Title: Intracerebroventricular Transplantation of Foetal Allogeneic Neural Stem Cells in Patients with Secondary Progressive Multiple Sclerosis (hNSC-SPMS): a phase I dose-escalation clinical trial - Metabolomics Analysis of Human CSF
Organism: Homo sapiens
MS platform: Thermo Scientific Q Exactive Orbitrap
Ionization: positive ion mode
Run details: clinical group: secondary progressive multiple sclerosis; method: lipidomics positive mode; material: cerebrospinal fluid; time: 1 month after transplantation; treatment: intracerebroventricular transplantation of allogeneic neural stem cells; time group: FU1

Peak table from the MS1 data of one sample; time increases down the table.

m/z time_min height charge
673.1139 2.58 6.8e4 1
853.2278 2.60 6.7e4 -
854.2275 2.60 6.6e4 -
894.2542 2.60 5.4e4 -
430.2434 2.60 5.1e4 -
415.2722 2.60 4.9e4 -
438.3790 2.60 3.4e4 -
187.1442 2.60 2.9e4 -
508.1904 2.62 4.8e4 -
312.3261 2.64 6.8e4 -
729.1872 2.64 5.8e4 -
262.9817 2.64 5.0e4 -
329.0069 2.64 4.1e4 -
669.1543 2.66 1.7e5 1
321.3153 2.66 1.5e5 1
647.1654 2.66 1.1e5 -
670.2426 2.66 5.1e4 -
396.3949 2.66 4.2e4 -
521.1836 2.66 3.3e4 -
136.7344 2.66 3.3e4 -
420.3321 2.66 2.7e4 -
273.1674 2.66 2.5e4 -
632.1924 2.69 1.3e5 1
250.1777 2.69 2.1e4 -
781.1889 2.71 2.5e5 1
419.3156 2.71 1.4e5 1
741.1949 2.71 8.0e4 1
797.1611 2.71 8.0e4 1
368.4251 2.71 3.6e4 -
728.1433 2.71 2.7e4 -
206.1752 2.71 2.1e4 -
399.3467 2.71 2.1e4 -
153.1024 2.71 1.9e4 -
413.0902 2.71 1.6e4 -
780.1900 2.73 1.7e5 -
477.3686 2.73 2.4e4 -
614.1644 2.75 4.9e4 -
154.1204 2.75 1.9e4 -
195.0874 2.75 1.6e4 -
157.0973 2.75 1.6e4 -
496.4209 2.75 1.5e4 -
366.3733 2.77 1.0e5 1
745.1535 2.77 9.0e4 1
767.1357 2.77 5.3e4 -
433.3315 2.77 4.7e4 -
768.1361 2.77 4.3e4 -
769.1341 2.77 3.6e4 -
598.2002 2.77 2.1e4 -
155.1180 2.77 2.1e4 -
583.2080 2.77 1.8e4 -
803.2068 2.79 8.0e4 1
711.4940 2.79 5.7e4 -
473.2649 2.79 5.4e4 -
203.0932 2.79 2.1e4 -
757.2557 2.82 1.9e5 1
912.1970 2.84 8.3e4 -
913.1978 2.84 8.0e4 1
953.2239 2.84 7.4e4 1
340.3577 2.84 2.7e4 -
505.4003 2.86 4.5e4 -
474.2683 2.86 1.6e4 -
447.3470 2.88 1.7e5 1
425.3628 2.88 2.0e4 -
556.4426 2.88 1.5e4 -
685.1858 2.90 8.1e4 -
686.1842 2.90 7.9e4 -
687.1836 2.90 6.2e4 1
703.5750 2.90 3.6e4 -
721.5068 2.92 2.1e5 1
595.1368 2.92 1.6e5 1
664.4573 2.92 9.9e4 -
707.1690 2.92 5.9e4 1
667.1764 2.92 5.8e4 1
750.5583 2.95 6.3e4 -
261.1308 2.95 2.2e4 -
226.1088 2.95 1.9e4 -
187.0829 2.95 1.6e4 -
383.0476 2.97 4.3e4 -
782.5692 2.97 2.9e4 -
519.3437 2.97 2.1e4 -
227.0563 2.97 1.7e4 -
852.2291 2.99 7.6e4 1
142.0350 2.99 7.0e4 -
893.2561 2.99 5.5e4 1
394.3461 2.99 4.2e4 -
227.1060 2.99 2.6e4 -
186.0857 2.99 2.1e4 -
459.2855 2.99 2.1e4 -
424.3637 2.99 1.6e4 -
512.4161 2.99 1.6e4 -
531.2723 2.99 1.5e4 -
221.1235 3.01 2.6e5 -
241.0858 3.01 1.1e5 -
158.0127 3.01 9.1e4 -
261.1550 3.01 4.0e4 -
180.9785 3.01 2.9e4 -
328.0908 3.01 2.8e4 -
369.0675 3.01 2.0e4 -
404.9930 3.01 1.5e4 -
260.1171 3.03 2.7e5 -
161.0660 3.03 2.0e5 -
205.1106 3.03 1.9e5 -
199.9990 3.03 1.4e5 -
204.1139 3.03 1.3e5 1
265.1681 3.03 1.0e5 -
326.0937 3.03 9.7e4 -
303.0777 3.03 9.5e4 1
221.0872 3.03 5.2e4 -
201.0973 3.03 4.6e4 -
176.9832 3.03 3.8e4 -
200.9968 3.03 3.8e4 -
322.9902 3.03 3.7e4 -
199.0756 3.03 3.4e4 -
167.0486 3.03 3.2e4 -
325.0233 3.03 2.9e4 -
198.9892 3.03 2.7e4 -
319.0918 3.03 2.5e4 -
183.0117 3.03 2.5e4 -
305.1101 3.03 2.2e4 -
222.0051 3.03 2.2e4 -
240.9865 3.03 2.2e4 -
242.1238 3.03 2.1e4 -
280.1514 3.03 2.0e4 -
202.0561 3.03 1.9e4 -
760.5849 3.05 1.2e5 1
301.0448 3.05 6.5e4 -
204.1164 3.05 5.7e4 -
158.0490 3.05 4.9e4 -
185.0858 3.05 4.3e4 -
203.0768 3.05 2.7e4 -
206.0276 3.05 2.6e4 -
258.9977 3.05 2.5e4 -
338.9679 3.05 1.7e4 -
198.0801 3.05 1.7e4 -
320.0571 3.05 1.5e4 -
367.0703 3.08 6.2e4 1
223.1212 3.08 3.8e4 -
241.1228 3.08 3.1e4 -
300.0243 3.08 2.9e4 -
284.0466 3.08 2.6e4 -
285.0666 3.08 2.6e4 -
166.0515 3.08 2.4e4 -
277.0083 3.08 2.3e4 -
199.0013 3.10 8.5e4 -
241.0361 3.10 6.3e4 -
183.0616 3.10 5.7e4 -
222.1242 3.10 3.7e4 -
163.0635 3.10 2.6e4 -
200.0232 3.10 2.3e4 -
285.2425 3.10 1.7e4 -
183.0480 3.10 1.7e4 -
348.1236 3.10 1.6e4 -
302.0582 3.10 1.5e4 -
263.1343 3.12 6.5e4 -
195.0542 3.12 3.4e4 -
224.0979 3.12 1.8e4 -
595.1576 3.12 1.7e4 -
266.1716 3.12 1.7e4 -
341.0013 3.12 1.7e4 -
179.0765 3.14 6.5e4 -
187.0565 3.14 2.2e4 -
228.0829 3.14 2.0e4 -
175.9854 3.14 1.8e4 -
331.1075 3.14 1.5e4 -
345.1247 3.16 2.7e5 1
177.0436 3.16 1.8e5 -
219.0302 3.16 1.1e5 -
159.0329 3.16 8.9e4 -
342.0713 3.16 7.6e4 -
303.1140 3.16 4.1e4 -
327.0951 3.16 3.4e4 -
579.5347 3.16 3.2e4 -
279.1118 3.16 2.8e4 -
221.1599 3.16 2.8e4 -
244.1145 3.16 2.6e4 -
282.0137 3.16 2.5e4 -
317.0223 3.16 2.3e4 -
162.0666 3.16 2.3e4 -
614.5723 3.16 2.0e4 -
348.0989 3.16 1.9e4 -
141.9835 3.16 1.7e4 -
361.1022 3.19 1.4e5 1
750.5584 3.19 1.3e5 1
218.1066 3.19 8.4e4 -
319.0554 3.19 8.2e4 -
175.0643 3.19 7.5e4 -
764.5744 3.19 7.2e4 -
680.4808 3.19 7.1e4 -
260.1535 3.19 4.5e4 -
218.0324 3.19 4.4e4 -
184.0569 3.19 4.1e4 -
216.0909 3.19 3.6e4 -
261.1204 3.19 3.0e4 -
202.1289 3.19 2.6e4 -
258.1381 3.19 2.2e4 -
201.1085 3.19 2.2e4 -
222.0925 3.19 2.1e4 -
206.1138 3.19 2.0e4 -
217.0750 3.19 1.9e4 -
156.0333 3.19 1.7e4 -
